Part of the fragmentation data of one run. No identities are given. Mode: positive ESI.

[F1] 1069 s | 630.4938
MZ: 95.0701 102.1361 184.0891 213.0750 223.0130 225.1490 284.7970 355.1190 356.3110 357.1381 361.0530 371.1440 373.2141 439.3350 455.4170 467.2980 571.3150 595.5720
relative abundance: 123 999 121 180 143 165 131 309 136 435 74 270 87 103 81 95 263 175

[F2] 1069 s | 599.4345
MZ: 95.0390 102.1370 184.1290 216.0780 298.0720 301.1421 319.2151 319.7500 321.1981 337.0400 340.3830 341.3560 385.2880 453.3430 499.3511 543.3440 546.3641 581.4321
relative abundance: 26 39 51 40 30 186 999 34 104 340 45 43 34 49 31 25 26 50

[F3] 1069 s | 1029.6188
MZ: 297.0090 309.0521 311.1070 322.8320 325.2000 326.0370 337.1371 338.2361 339.0770 352.9430 393.1660 394.0150 394.3380 395.1390 436.9980 676.4150 749.3391 1029.6061
relative abundance: 301 159 155 154 507 159 504 365 818 225 999 685 239 804 252 482 853 593

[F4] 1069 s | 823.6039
MZ: 102.0620 123.1001 202.1040 283.2610 284.1620 324.2300 340.3670 366.3820 402.2430 422.3820 623.5830 705.6010
relative abundance: 24 87 140 91 146 33 999 56 85 32 286 26

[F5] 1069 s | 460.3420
MZ: 66.9850 95.1030 109.1400 113.0161 139.0630 149.0980 151.0851 167.1430 187.1091 195.1790 215.1890 239.1501 295.1201 310.3670 313.2650 319.2570 369.2621 425.3521
relative abundance: 83 78 72 68 69 66 75 65 213 220 96 64 68 97 732 124 300 999

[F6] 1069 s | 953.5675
MZ: 170.9920 174.9790 181.0480 184.0140 184.8790 188.9570 196.9870 199.0100 203.0120 209.0920 214.9170 225.0730 239.0471 325.1941 333.4120 335.1830 337.0821 393.0641
relative abundance: 135 71 45 51 134 245 47 69 55 43 45 192 164 64 44 296 999 87

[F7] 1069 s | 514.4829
MZ: 88.0850 100.1340 106.0970 311.3401 312.3800 368.4120 369.4200 370.3900 372.3880 458.2820
relative abundance: 305 25 39 126 23 24 100 135 999 35

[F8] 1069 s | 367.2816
MZ: 57.0000 58.9520 69.0340 71.0390 81.0540 83.1000 85.0700 97.0900 108.9960 121.1421 123.1190 145.0330 149.1151 197.1300 255.0871 311.1841 339.2281 349.2930
relative abundance: 233 56 74 60 66 78 41 110 85 38 97 41 37 999 217 555 66 169

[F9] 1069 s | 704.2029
MZ: 67.0200 80.9551 86.0450 95.0571 97.0361 98.0370 112.1160 123.1190 132.9731 183.7750 184.1080 185.0860 196.2101 208.2550 222.0800 226.1770 240.1611 244.2231
relative abundance: 58 57 33 202 39 34 46 72 33 51 999 58 32 123 71 229 86 79

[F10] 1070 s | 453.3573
MZ: 56.9971 66.9950 69.0240 71.0370 81.0520 83.0420 85.0411 95.0320 97.0900 109.1301 111.0750 123.1021 141.1120 155.0750 173.0880 379.2671 417.3240 435.3120
relative abundance: 300 360 175 343 328 169 363 999 164 881 122 152 112 167 179 124 127 342

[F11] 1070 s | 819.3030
MZ: 82.9920 95.0221 109.0510 123.1110 127.1050 149.1540 155.0371 182.0140 184.0231 192.2291 262.0840 280.2510 281.0011 288.1400 306.2191 315.2451 324.2730 784.2850
relative abundance: 49 71 65 62 83 44 63 98 130 53 77 539 95 89 999 54 630 58

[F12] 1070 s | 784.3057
MZ: 81.0550 95.0780 100.1320 184.0741 266.2590 267.2670 306.2940 310.2801
relative abundance: 22 34 28 135 25 999 89 185

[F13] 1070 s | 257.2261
MZ: 56.9110 69.0390 71.0420 81.0471 83.0760 95.0671 107.0110 108.1270 119.0650 123.1120 133.1071 145.0660 147.0860 159.1280 161.0811 173.0620 201.1040 211.1740
relative abundance: 999 402 301 260 213 356 248 366 238 217 390 312 342 313 248 281 895 234

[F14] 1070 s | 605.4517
MZ: 83.0071 84.0880 85.9950 184.0341 185.0600 321.9940 325.2390 326.2790 328.0940 340.3880 366.3200 453.8671 465.3491 487.1601 507.4041 570.2921 571.3690 588.2310
relative abundance: 26 33 28 388 56 27 252 319 70 27 35 32 999 23 24 22 25 25

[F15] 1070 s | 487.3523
MZ: 56.9241 61.9891 71.0890 85.0151 95.0351 109.0860 123.1530 131.0381 146.9521 174.0621 202.1310 314.2120 315.3260 341.2900 346.3711 375.1641 431.2470 469.2350
relative abundance: 58 51 36 58 48 37 39 61 135 126 45 56 305 141 999 37 70 104

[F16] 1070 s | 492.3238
MZ: 88.0100 95.0281 123.1190 184.0340 202.0331 216.1530 285.1610 307.1060 346.3430 363.2730 379.2990 392.3951 418.2461 419.2570 448.3130 457.4710 474.3310 475.3190
relative abundance: 97 63 100 64 78 89 115 100 86 999 53 88 115 566 95 125 136 240

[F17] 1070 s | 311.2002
MZ: 56.9821 69.0311 71.0601 73.0220 81.0370 83.1141 85.0630 91.0210 95.1140 97.1111 109.1500 199.1270 221.0520 225.0580 227.1230 239.0280 255.0820 293.1350
relative abundance: 677 203 240 177 158 245 152 206 178 223 191 142 760 396 161 999 384 182

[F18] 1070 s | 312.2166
MZ: 56.9921 57.9810 62.0010 74.0110 81.1060 84.0530 95.0581 102.0701 123.1140 140.1490 145.0141 202.1340 221.0780 222.0591 239.1610 240.0170 249.1080 283.2300
relative abundance: 514 261 99 997 265 290 157 375 331 217 407 958 116 178 109 212 146 999

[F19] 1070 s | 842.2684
MZ: 123.0251 124.9250 569.9520 598.1700 612.0260 626.1300 654.0370 668.0560 682.1641 726.2150 740.2120 754.2500 768.3440 770.2660 782.2560 796.2170 824.2500
relative abundance: 33 23 31 22 26 25 22 27 20 79 142 999 118 77 250 30 93

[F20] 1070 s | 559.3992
MZ: 69.0161 71.0530 80.9861 83.0051 95.0831 97.0790 111.1370 118.9801 121.0910 123.0281 149.0201 166.9361 245.2310 263.1730 412.2860 426.3860 447.2090 559.3920
relative abundance: 99 77 63 114 93 129 91 52 47 69 999 236 85 53 50 85 65 815

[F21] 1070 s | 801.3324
MZ: 81.0400 95.1320 109.1060 154.0970 168.1400 224.2590 226.2251 238.2551 240.2090 248.1891 266.2401 268.2690 270.2050 280.2491 282.2260 284.2621 306.2631 324.2981
relative abundance: 84 124 95 87 79 267 189 449 343 109 104 262 246 999 431 411 431 484

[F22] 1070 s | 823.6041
MZ: 123.1640 184.0540 202.0381 283.3000 284.2210 285.2220 286.1490 325.2151 340.3940 341.3430 342.3200 368.3000 403.1380 404.2231 623.4980 624.4611 625.5151 707.5630
relative abundance: 237 107 166 81 232 233 63 79 999 998 599 68 99 70 82 215 449 101

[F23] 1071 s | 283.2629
MZ: 54.9560 56.0080 56.9510 58.0680 69.0291 71.0531 72.0511 83.0981 84.1160 85.0690 88.0791 89.0550 95.0741 97.0610 98.1110 102.1031 142.1170 143.0531
relative abundance: 228 62 301 57 131 115 60 94 85 99 501 194 82 72 66 105 971 999

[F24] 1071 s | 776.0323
MZ: 356.8200 384.7510 399.6530 400.9980 426.7841 441.7840 468.8610 483.8830 495.7310 510.9270 514.8320 515.7560 542.9330 553.0010 579.1120 605.7570 606.0970 715.9600
relative abundance: 187 499 198 124 639 144 536 349 115 999 599 133 504 122 422 161 319 573

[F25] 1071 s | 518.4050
MZ: 56.9821 86.0690 104.1180 117.0120 146.9720 159.0591 227.1280 245.1711 265.2191 313.3420 381.3760 382.0171 441.3710 459.3100 483.3820
relative abundance: 29 28 243 29 31 999 56 45 72 100 962 21 28 400 41

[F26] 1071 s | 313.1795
MZ: 57.0480 71.1001 80.9840 85.0880 91.0230 95.0721 99.0390 109.1210 149.0090 225.0621 257.1950
relative abundance: 105 42 24 30 999 28 46 23 468 22 31

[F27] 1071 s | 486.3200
MZ: 56.9090 60.0061 83.0100 88.1031 95.0450 97.0340 102.0860 109.0551 172.9270 313.3160 314.3240 339.2300 345.2920 346.3310 430.2060 433.3921 451.2990 468.1971
relative abundance: 97 226 97 406 139 90 125 97 90 112 999 192 224 290 106 180 324 99

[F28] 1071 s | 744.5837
MZ: 71.0411 85.1140 87.1110 89.0390 95.0380 97.0571 109.1251 117.1101 121.0950 133.1230 177.1040 184.0910 185.0520 248.1840 266.2870 412.4411 561.4611 621.9241
relative abundance: 73 116 83 508 160 65 127 66 91 515 130 999 79 133 476 85 84 65

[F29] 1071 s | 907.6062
MZ: 88.0160 184.0301 184.7910 213.1151 401.1660 465.3520 525.3110 532.3820 569.6300 647.4970 907.5950
relative abundance: 225 145 38 22 24 999 23 23 29 25 166

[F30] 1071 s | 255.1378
MZ: 54.9540 56.9771 68.9840 71.0740 81.0981 83.0410 95.0500 97.0490 121.1140 123.1390 131.0750 143.0830 157.0371 159.1030 185.0530 195.0851 199.1870 213.0620
relative abundance: 375 880 479 336 346 347 391 425 328 227 240 233 313 242 336 474 999 286

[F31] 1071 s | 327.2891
MZ: 56.9811 68.9980 71.0581 80.9670 83.0531 85.0321 88.0841 89.0640 95.0920 97.0641 99.0010 109.0750 123.1291 175.0161 233.0850 253.1511 271.1490 309.1910
relative abundance: 215 51 125 80 67 99 999 294 132 62 235 66 49 56 51 71 75 70

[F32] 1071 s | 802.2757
MZ: 81.0840 95.0711 109.1451 154.1030 210.2021 224.1920 226.2220 238.2460 240.2401 263.2750 268.2560 270.2080 280.2820 282.2231 284.2120 306.2870 324.2191 784.2930
relative abundance: 45 71 49 62 50 173 112 186 126 80 133 167 999 187 170 422 245 51

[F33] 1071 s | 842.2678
MZ: 122.9831 124.0201 125.0390 569.8901 626.0770 627.1481 641.0601 727.1520 727.5030 741.2260 754.0580 754.3800 755.1981 757.1890 769.3140 783.0781 783.4321 825.3541
relative abundance: 31 22 29 24 23 34 25 37 21 150 95 76 999 24 104 23 62 94

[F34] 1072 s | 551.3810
MZ: 104.1001 146.9440 148.9840 184.0150 221.0871 222.0630 225.0250 225.9640 239.0070 240.0340 296.1870 299.0670 300.0910 369.2031 370.2250 491.3700 492.3800 533.4080
relative abundance: 684 70 69 99 198 190 160 100 272 235 126 115 103 66 141 136 999 61

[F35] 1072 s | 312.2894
MZ: 57.0120 58.0020 61.9441 71.0670 74.0340 81.0620 84.0790 85.0731 95.1120 102.0741 123.1510 140.1241 145.0800 202.1160 221.9650 240.0590 283.2751 312.2921
relative abundance: 323 261 101 94 661 260 270 84 151 445 312 249 363 999 101 165 982 651

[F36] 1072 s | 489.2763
MZ: 105.0610 123.0650 227.0390 229.1760 283.1100 300.3260 303.0991 348.2430 358.8250 359.2161 377.1981 411.1641 415.2541 415.7990 418.8860 433.2230 454.3141 471.3550
relative abundance: 67 59 35 35 78 45 190 30 37 717 39 45 999 31 45 134 95 306

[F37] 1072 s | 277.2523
MZ: 57.0061 69.0400 81.0820 83.0290 95.1320 108.9930 111.0670 123.0960 133.1130 137.1290 147.0961 151.0921 157.0710 159.0270 165.0600 221.0701 235.1720 259.2371
relative abundance: 912 228 271 225 337 385 566 381 259 248 296 449 395 253 383 756 999 285

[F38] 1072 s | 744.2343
MZ: 83.0791 95.1161 97.0130 109.0640 135.0710 184.1550 185.0561 248.1321 252.2650 266.1980 412.7860 454.6820 483.7980 496.8771 539.0540 620.6900 621.0110 628.0350
relative abundance: 113 219 104 114 102 518 112 113 194 999 191 105 103 230 346 142 258 279

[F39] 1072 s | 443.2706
MZ: 57.0070 71.0281 121.1161 139.0921 149.0800 185.0921 203.0970 315.2820 388.2740
relative abundance: 61 113 55 135 21 287 999 26 70

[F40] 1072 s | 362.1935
MZ: 57.0070 81.0610 94.9971 97.0601 102.0300 135.0380 252.0040 262.9840 264.0340 283.2170 302.3420 305.0370 306.1641 308.1330 316.3040 334.1780 340.3401 344.1100
relative abundance: 224 71 61 71 144 66 252 288 720 88 78 190 999 73 75 146 93 126

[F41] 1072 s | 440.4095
MZ: 57.0190 61.9411 67.0341 71.0440 81.0080 85.0530 89.0541 95.0080 102.1040 123.1250 141.0690 184.1240 202.1220 283.2161 300.2300 380.2401 405.2681 422.4840
relative abundance: 176 170 104 103 143 136 146 136 107 184 227 196 999 476 426 157 252 141

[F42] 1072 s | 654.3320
MZ: 81.0610 183.9710 225.9420 340.1680 392.9660 427.6811 469.2701 484.8771 486.0520 492.1871 511.9010 525.1750 551.1021 581.2840 583.5171 594.4500 636.3290 637.3220
relative abundance: 35 47 36 32 39 34 27 28 24 30 23 262 28 999 63 46 46 710

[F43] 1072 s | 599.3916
MZ: 95.0831 123.1601 184.0940 185.1731 216.1481 298.2350 301.2411 319.0560 321.2531 337.1150 340.2281 341.3950 385.2550 487.2740 528.3481 543.1710 563.4371 581.5660
relative abundance: 265 464 575 405 935 999 699 444 352 671 388 847 577 536 247 299 224 641

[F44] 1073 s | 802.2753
MZ: 95.0681 184.1140 210.1210 211.1670 213.2280 255.1960 257.1971 263.2231 280.2291 281.2570 282.3430 306.1730 307.2350 313.2480 324.2750 325.2600 401.2510 428.1701
relative abundance: 118 130 118 169 113 107 106 116 665 999 136 227 478 214 155 399 189 163

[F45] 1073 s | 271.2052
MZ: 54.9270 57.0121 71.0980 81.0321 82.9861 88.0680 95.1200 109.1101 121.0060 130.1060 135.0830 142.0830 147.0530 169.1400 211.1390 215.0401 229.1861 253.1520
relative abundance: 391 999 569 519 403 507 714 652 389 436 382 773 668 382 413 393 473 651

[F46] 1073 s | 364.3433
MZ: 57.0261 66.9711 71.0531 81.0731 83.0500 95.0371 97.0270 102.0981 121.0881 123.0390 135.0950 148.9541 201.9740 250.9951 253.3200 271.1830 307.1230 345.2930
relative abundance: 462 35 36 65 43 54 45 44 72 91 52 999 50 222 62 42 151 85

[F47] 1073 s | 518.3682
MZ: 102.1190 187.0551 314.3101 314.9110 331.1300 387.2170 405.2190 443.2451 461.2661 500.3370
relative abundance: 26 26 999 27 21 100 59 156 54 289

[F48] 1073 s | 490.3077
MZ: 99.0990 104.9200 109.0761 123.0551 327.2230 349.2521 359.0670 360.0990 361.1240 412.0251 416.1990 417.2260 419.7031 434.2581 455.3690 472.2320 472.8461 473.3160
relative abundance: 77 56 35 50 69 36 53 205 215 38 306 999 45 56 147 72 66 682

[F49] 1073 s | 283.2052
MZ: 54.9201 57.0401 69.0260 71.0861 83.0900 88.0421 95.1230 97.0750 121.0900 142.1111
relative abundance: 70 22 34 23 27 368 21 25 22 999

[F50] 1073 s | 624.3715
MZ: 73.0800 90.9530 149.0230 166.9760 202.0720 221.0701 225.0121 227.1270 238.9971 280.9300 295.0800 299.0650 313.1031 340.3890 341.3550 369.0770 459.4001 577.4510
relative abundance: 73 65 264 261 120 738 783 101 999 79 738 470 123 245 330 446 204 226

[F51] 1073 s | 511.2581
MZ: 104.1320 105.1230 124.9901 184.0401 185.0710 493.3281
relative abundance: 999 256 21 101 26 48

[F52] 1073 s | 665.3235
MZ: 110.9910 119.0250 133.0620 184.0090 197.0190 243.1241 287.1240 341.1320 397.2120 409.1931 469.5011 477.3541 491.2881 505.4090 547.2651 591.6580 609.3100 647.4041
relative abundance: 47 999 108 96 63 43 129 34 137 121 44 87 243 59 59 37 109 35

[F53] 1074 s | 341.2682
MZ: 54.9461 57.0031 57.9820 71.0500 72.9830 81.0350 83.0170 85.1021 91.0830 95.0031 97.0160 99.0520 140.1610 229.0300 284.2371 285.1381 323.2410 325.0041
relative abundance: 206 332 91 185 676 169 94 122 675 217 126 999 100 96 183 274 233 252

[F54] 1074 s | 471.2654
MZ: 57.0590 81.0760 95.0571 97.1130 123.1280 218.8880 252.8031 303.1260 327.1381 359.0500 386.6651 393.2141 408.3511 415.0540 415.4040 418.3551 435.3840 453.3411
relative abundance: 60 46 68 40 79 43 43 444 47 999 38 53 58 217 291 52 54 227

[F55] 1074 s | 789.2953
MZ: 68.9080 70.9490 82.9651 84.0961 86.1021 109.0870 123.1080 130.1030 184.0850 185.0311 203.0471 239.2370 266.2780 267.0610 311.2540 405.2080 491.0731 546.4070
relative abundance: 549 270 434 338 999 438 313 495 618 298 227 229 252 293 226 257 257 230

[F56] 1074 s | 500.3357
MZ: 61.9811 314.3051 315.2990 445.2730
relative abundance: 24 284 999 64

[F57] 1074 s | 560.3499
MZ: 86.0710 88.0981 104.1210 146.9391 319.1060 355.2860 375.0941 375.6810 431.2640 487.2510 501.4011 542.3540 543.3550
relative abundance: 62 202 485 43 86 41 482 21 999 535 880 23 52

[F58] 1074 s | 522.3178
MZ: 86.0780 104.1141 184.0961 258.0800 339.3140 504.3581
relative abundance: 52 687 999 20 32 160

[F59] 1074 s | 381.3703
MZ: 54.9691 56.9711 67.0080 69.1001 71.0780 81.0120 83.1200 85.0741 111.1091 121.1190 123.1560 135.0621 149.0650 254.2610 265.2740 272.2920 325.1780 346.3440
relative abundance: 390 372 476 854 321 955 940 261 393 700 334 645 384 665 483 999 476 763

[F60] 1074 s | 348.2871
MZ: 56.9450 68.9980 71.0620 81.0521 83.0601 85.0871 95.1011 99.0210 109.0230 113.0421 123.1651 184.1670 221.2330 284.3121 292.3040 313.2640 331.3570 348.2900
relative abundance: 195 76 145 96 162 76 132 216 126 127 125 331 58 66 70 307 70 999

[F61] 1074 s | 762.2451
MZ: 81.0450 109.1100 112.0641 126.0841 140.1171 154.0010 180.0661 184.1260 238.2081 240.1911 252.2220 254.2861 262.2650 266.0780 280.2590 284.2780 298.2780 579.4070
relative abundance: 137 133 135 136 128 142 119 304 424 209 999 551 312 122 249 183 794 122

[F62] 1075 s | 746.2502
MZ: 66.9850 68.9761 81.1060 83.0930 95.0400 97.0601 109.1060 123.0981 137.1530 143.1591 151.0910 207.2520 225.2230 250.1591 267.8281 268.2231 268.7090
relative abundance: 30 69 99 121 215 72 182 84 37 20 39 113 61 36 24 999 23

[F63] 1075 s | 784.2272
MZ: 70.9370 80.9870 82.9481 85.1051 86.0630 95.0770 109.0851 123.0980 137.1190 184.0621 263.2570 266.2550 267.2990 280.2700 306.2581 310.2541
relative abundance: 29 52 25 27 46 63 55 32 25 427 26 43 999 32 253 416

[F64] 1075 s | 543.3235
MZ: 85.0100 100.0311 104.1021 123.1020 184.1290 319.0980 340.2590 341.3230 342.3580 343.3091 375.1530 413.2260 431.1731 441.4550 483.3570 484.2431 487.2360 525.2730
relative abundance: 44 42 284 124 301 425 56 311 271 318 946 42 999 66 81 126 231 213

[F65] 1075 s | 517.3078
MZ: 102.1221 186.9731 314.3130 331.1050 387.1650 405.1690 443.3100 461.2791 500.3361
relative abundance: 39 23 999 27 148 86 205 108 258

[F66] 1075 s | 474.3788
MZ: 80.9610 85.0890 119.0630 187.0970 197.1700 201.0600 245.1640 299.2660 305.0470 306.0640 313.2141 325.3120 327.2631 361.1190 362.1471 417.1720 418.2291 439.4070
relative abundance: 76 54 66 67 70 150 59 71 72 62 282 188 449 150 450 151 999 334

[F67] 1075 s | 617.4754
MZ: 101.9930 123.0421 156.8850 175.0580 184.0260 213.0781 214.1780 326.0821 343.1760 344.1580 425.3090 426.3170 426.7040 454.5200 469.3221 470.3330 582.4890 599.4680
relative abundance: 269 167 222 192 189 999 687 190 488 470 152 763 159 237 285 877 320 443

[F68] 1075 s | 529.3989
MZ: 86.0710 88.0060 102.0630 104.0431 105.0721 184.0540 184.9951 347.2990 369.3690 403.2310 453.1930 471.2270 512.4540
relative abundance: 58 35 22 776 184 999 296 41 31 31 25 23 224

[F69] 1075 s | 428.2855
MZ: 57.0290 58.0060 71.0131 72.0711 81.0210 95.1320 97.1120 121.1320 139.1400 140.0871 149.0230 157.0870 167.0000 185.0930 186.1190 203.1020 204.0860 411.3200
relative abundance: 140 27 191 40 37 30 34 144 288 168 36 32 27 274 173 999 671 35

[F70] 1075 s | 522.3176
MZ: 60.0000 86.0150 105.1001 184.0780 185.0860 355.1110 365.2920 403.2331 463.3380 469.3890 487.4441 505.3490
relative abundance: 23 58 169 999 276 28 62 43 324 30 33 214

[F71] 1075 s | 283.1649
MZ: 54.9211 56.9811 69.0291 71.0630 81.0780 83.1031 85.0790 88.0851 95.1001 97.1090 107.0340 109.0871 111.1050 121.1320 125.0550 135.1360 142.0701 265.2200
relative abundance: 164 162 105 85 56 96 59 425 67 81 32 42 51 72 30 50 999 49

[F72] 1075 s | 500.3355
MZ: 71.0480 88.0711 88.9760 121.1070 133.1550 158.9910 165.1270 176.9951 291.3250 308.1950 314.3671 315.3340 316.2780 359.2550 382.2670 446.1890 467.4261 485.3331
relative abundance: 110 999 100 74 220 137 82 70 69 110 260 516 811 127 108 186 138 67

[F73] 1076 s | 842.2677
MZ: 183.9890 293.2410 323.2180 556.0600 599.9280 626.1921 697.2990 740.2891 741.2820 742.1110 754.2040 755.3080 756.2640 756.9781 768.3181 782.3190 826.3331 826.7100
relative abundance: 67 357 49 53 90 57 50 74 53 126 291 280 999 50 287 208 148 55

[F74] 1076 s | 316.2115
MZ: 56.9640 71.0581 80.9800 83.0791 85.0591 95.0031 101.9930 122.1321 123.1541 139.0840 140.0660 149.0560 158.9871 160.1470 176.0090 204.0251 216.0331 260.0201
relative abundance: 131 96 148 69 143 82 400 94 191 146 140 90 226 68 188 110 999 99

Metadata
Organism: Homo sapiens
Instrument: Orbitrap Eclipse
Study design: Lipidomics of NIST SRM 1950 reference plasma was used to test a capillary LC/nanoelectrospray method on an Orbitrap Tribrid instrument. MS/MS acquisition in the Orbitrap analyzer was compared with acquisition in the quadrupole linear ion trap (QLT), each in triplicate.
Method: MS/MS in quadrupole linear ion trap
Material: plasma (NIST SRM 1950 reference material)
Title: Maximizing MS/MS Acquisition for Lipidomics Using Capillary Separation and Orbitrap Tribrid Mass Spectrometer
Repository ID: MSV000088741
